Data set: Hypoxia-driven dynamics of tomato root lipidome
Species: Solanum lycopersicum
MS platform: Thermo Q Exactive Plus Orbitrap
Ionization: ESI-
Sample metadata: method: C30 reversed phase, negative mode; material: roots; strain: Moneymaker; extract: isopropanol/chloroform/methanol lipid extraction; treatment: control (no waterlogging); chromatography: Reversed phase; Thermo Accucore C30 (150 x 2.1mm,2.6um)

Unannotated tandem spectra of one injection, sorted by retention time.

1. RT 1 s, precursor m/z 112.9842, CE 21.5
112.9841(0.11)
68.9942(1.00)

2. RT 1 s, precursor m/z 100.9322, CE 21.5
100.9665(0.01)
100.9590(0.01)
100.9321(0.96)
100.9244(1.00)
100.9014(0.01)
100.8939(0.01)
99.9243(0.55)

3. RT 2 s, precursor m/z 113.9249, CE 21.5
113.9249(1.00)
97.9299(0.12)
69.9976(0.25)
68.9942(0.23)

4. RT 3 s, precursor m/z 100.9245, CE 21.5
100.9245(1.00)
64.0938(0.02)

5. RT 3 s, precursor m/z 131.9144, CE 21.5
115.9192(1.00)
100.9317(0.06)
99.9243(0.35)
70.3393(0.29)

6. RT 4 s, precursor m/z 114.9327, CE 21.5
114.9327(1.00)
99.9243(0.62)
97.9299(0.09)
68.9942(0.10)
52.9385(0.04)

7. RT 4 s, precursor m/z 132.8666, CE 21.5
132.8666(0.41)
115.9193(1.00)
100.9321(0.05)

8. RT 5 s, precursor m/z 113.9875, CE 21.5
113.9874(0.16)
109.9150(0.11)
97.9298(0.38)
69.9977(0.77)
68.9942(1.00)

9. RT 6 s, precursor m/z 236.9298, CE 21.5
158.5547(0.10)
103.9187(0.13)
97.2678(0.12)
69.9702(1.00)
61.8396(0.10)
53.3914(0.10)

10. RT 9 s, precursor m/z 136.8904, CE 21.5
136.8903(1.00)
93.0449(0.07)
93.0334(0.08)

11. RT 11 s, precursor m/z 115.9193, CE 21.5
115.9193(1.00)
99.9243(0.11)

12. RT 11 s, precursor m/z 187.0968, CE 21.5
187.0969(1.00)
158.8920(0.13)
143.8974(0.07)
142.9284(0.11)
125.0957(0.41)
115.9195(0.09)
113.9249(0.65)
99.9242(0.19)
98.9377(0.27)
97.9298(0.24)

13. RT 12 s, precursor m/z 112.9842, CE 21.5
112.9842(0.10)
68.9942(1.00)

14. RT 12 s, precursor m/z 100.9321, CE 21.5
100.9321(0.86)
100.9245(1.00)
100.8925(0.01)
99.9243(0.57)

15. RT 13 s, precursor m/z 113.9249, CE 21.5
113.9248(1.00)
97.9298(0.11)
69.9976(0.18)
68.9942(0.18)

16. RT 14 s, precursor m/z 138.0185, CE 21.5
138.0183(1.00)
95.0667(0.09)
74.9298(0.09)

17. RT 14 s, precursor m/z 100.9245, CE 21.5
100.9587(0.01)
100.9321(0.86)
100.9244(1.00)
100.9025(0.01)
99.9244(0.53)

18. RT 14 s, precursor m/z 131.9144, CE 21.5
115.9193(1.00)
99.9242(0.26)

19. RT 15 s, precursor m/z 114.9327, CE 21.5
114.9327(1.00)
99.9243(0.63)
97.9299(0.07)
68.9941(0.06)

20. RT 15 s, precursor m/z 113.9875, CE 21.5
113.9878(0.18)
97.9298(0.54)
69.9976(0.93)
68.9943(1.00)

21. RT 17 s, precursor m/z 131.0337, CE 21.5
131.0335(0.17)
122.9511(0.09)
113.9248(0.52)
99.9244(1.00)
93.1209(0.08)
87.0436(0.24)
85.0641(0.08)

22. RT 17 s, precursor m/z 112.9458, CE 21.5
68.9942(1.00)

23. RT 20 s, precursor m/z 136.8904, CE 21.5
136.8906(1.00)
93.0329(0.18)

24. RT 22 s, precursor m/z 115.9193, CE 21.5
115.9193(1.00)
99.9243(0.12)

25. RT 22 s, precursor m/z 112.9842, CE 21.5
112.9842(0.11)
68.9942(1.00)

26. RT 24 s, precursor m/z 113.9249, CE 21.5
113.9249(1.00)
100.9946(0.03)
97.9298(0.10)
69.9976(0.24)
68.9942(0.25)

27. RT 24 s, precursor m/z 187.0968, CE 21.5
187.0971(1.00)
142.9277(0.20)
125.0957(0.60)
113.9248(0.65)
99.9241(0.19)
98.9377(0.16)
97.9297(0.21)
65.0133(0.09)
64.9296(0.08)
54.0490(0.07)

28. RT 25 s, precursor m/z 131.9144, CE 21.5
115.9193(1.00)
100.9322(0.05)
99.9243(0.28)

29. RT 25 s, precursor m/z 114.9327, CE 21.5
114.9327(1.00)
99.9242(0.60)
97.9298(0.10)
71.0488(0.04)
68.9942(0.09)

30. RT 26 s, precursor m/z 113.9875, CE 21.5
97.9299(0.46)
69.9975(0.96)
68.9942(1.00)
62.8966(0.11)

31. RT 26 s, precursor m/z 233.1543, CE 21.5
233.1542(1.00)
188.9416(0.03)
155.8098(0.03)
104.0145(0.03)

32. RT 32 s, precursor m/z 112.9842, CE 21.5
112.9842(0.09)
68.9942(1.00)

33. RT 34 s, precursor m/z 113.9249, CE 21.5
113.9248(1.00)
97.9299(0.10)
69.9975(0.29)
68.9941(0.23)

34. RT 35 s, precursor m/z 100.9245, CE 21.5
100.9244(1.00)
62.0260(0.01)

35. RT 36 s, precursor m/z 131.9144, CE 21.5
115.9192(1.00)
100.9322(0.06)
99.9243(0.36)
70.8113(0.15)

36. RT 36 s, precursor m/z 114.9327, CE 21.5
114.9326(1.00)
99.9243(0.74)
98.1169(0.04)
97.9297(0.08)
76.9718(0.04)
68.9941(0.13)

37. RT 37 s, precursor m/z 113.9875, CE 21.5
113.9876(0.19)
97.9296(0.46)
69.9975(0.73)
68.9942(1.00)

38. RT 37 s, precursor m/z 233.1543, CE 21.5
233.1542(1.00)
83.0489(0.03)
82.8678(0.02)

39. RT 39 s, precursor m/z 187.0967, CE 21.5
187.0966(1.00)
159.8929(0.08)
158.8934(0.06)
143.8983(0.10)
142.9280(0.08)
135.0130(0.06)
125.0958(0.63)
115.9190(0.08)
113.9250(0.27)
99.9249(0.08)
98.9378(0.14)
97.9301(0.12)

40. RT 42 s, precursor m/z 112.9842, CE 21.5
112.9842(0.09)
68.9942(1.00)

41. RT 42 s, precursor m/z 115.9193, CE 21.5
115.9193(1.00)
99.9243(0.11)
71.1172(0.02)

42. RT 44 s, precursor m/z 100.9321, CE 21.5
100.9442(0.16)
100.9321(0.88)
100.9244(1.00)
99.9243(0.53)

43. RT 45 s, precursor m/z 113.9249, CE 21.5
113.9248(1.00)
105.9093(0.03)
97.9298(0.12)
69.9976(0.31)
68.9942(0.29)
67.0376(0.04)

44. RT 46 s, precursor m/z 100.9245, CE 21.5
100.9244(1.00)
93.9851(0.01)

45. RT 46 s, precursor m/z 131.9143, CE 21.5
115.9193(1.00)
100.9319(0.06)
99.9243(0.40)

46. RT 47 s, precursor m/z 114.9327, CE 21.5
114.9326(1.00)
99.9242(0.64)
97.9298(0.09)
68.9941(0.10)
57.9061(0.03)

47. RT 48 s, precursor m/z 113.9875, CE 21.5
113.9877(0.20)
97.9299(0.41)
69.9976(0.76)
68.9942(1.00)

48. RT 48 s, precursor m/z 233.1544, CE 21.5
233.1542(1.00)
175.0721(0.03)
124.8431(0.02)

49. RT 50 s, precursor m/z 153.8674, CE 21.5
153.8674(1.00)
96.9206(0.06)
94.9236(0.16)

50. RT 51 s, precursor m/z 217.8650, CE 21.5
172.0239(0.27)
154.0140(0.13)
143.1360(0.11)
129.0178(0.15)
127.8686(0.26)
112.0024(0.43)
92.9265(1.00)
70.9081(0.58)
55.9412(0.10)
53.9117(0.10)
50.9985(0.09)

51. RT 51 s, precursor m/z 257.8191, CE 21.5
221.0807(0.15)
214.0832(0.97)
182.0559(0.24)
154.0248(0.45)
69.9540(0.55)
69.9497(1.00)

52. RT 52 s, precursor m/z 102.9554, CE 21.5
102.9555(0.74)
97.2694(0.08)
74.9603(0.82)
69.5064(1.00)
64.3910(0.06)
57.0328(0.16)

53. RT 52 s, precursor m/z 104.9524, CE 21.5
104.9523(1.00)
97.2702(0.10)
97.2644(0.08)
76.9574(0.80)
70.3307(0.55)
70.3265(0.21)
60.5521(0.09)
58.7615(0.08)
51.7018(0.08)

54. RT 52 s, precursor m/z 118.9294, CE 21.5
116.9749(0.16)
107.7355(0.12)
94.1367(0.14)
81.1390(0.13)
70.5750(1.00)
61.9868(0.73)
52.7476(0.13)

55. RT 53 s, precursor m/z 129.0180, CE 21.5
129.0177(0.28)
85.0281(0.33)
67.0175(0.94)
57.0331(1.00)

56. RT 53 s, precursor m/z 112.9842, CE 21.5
112.9842(0.17)
84.9891(0.08)
68.9942(1.00)

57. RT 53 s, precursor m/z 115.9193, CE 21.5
115.9193(1.00)
99.9242(0.10)
70.1189(0.02)
70.1146(0.01)

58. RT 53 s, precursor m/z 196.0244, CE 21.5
196.0243(1.00)
181.0007(0.54)
112.9842(0.18)

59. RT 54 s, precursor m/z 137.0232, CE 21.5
137.0231(1.00)
93.0441(0.02)
93.0331(0.07)
70.0718(0.03)

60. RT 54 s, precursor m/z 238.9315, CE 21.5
112.9842(0.09)
102.9553(1.00)
69.0987(0.05)
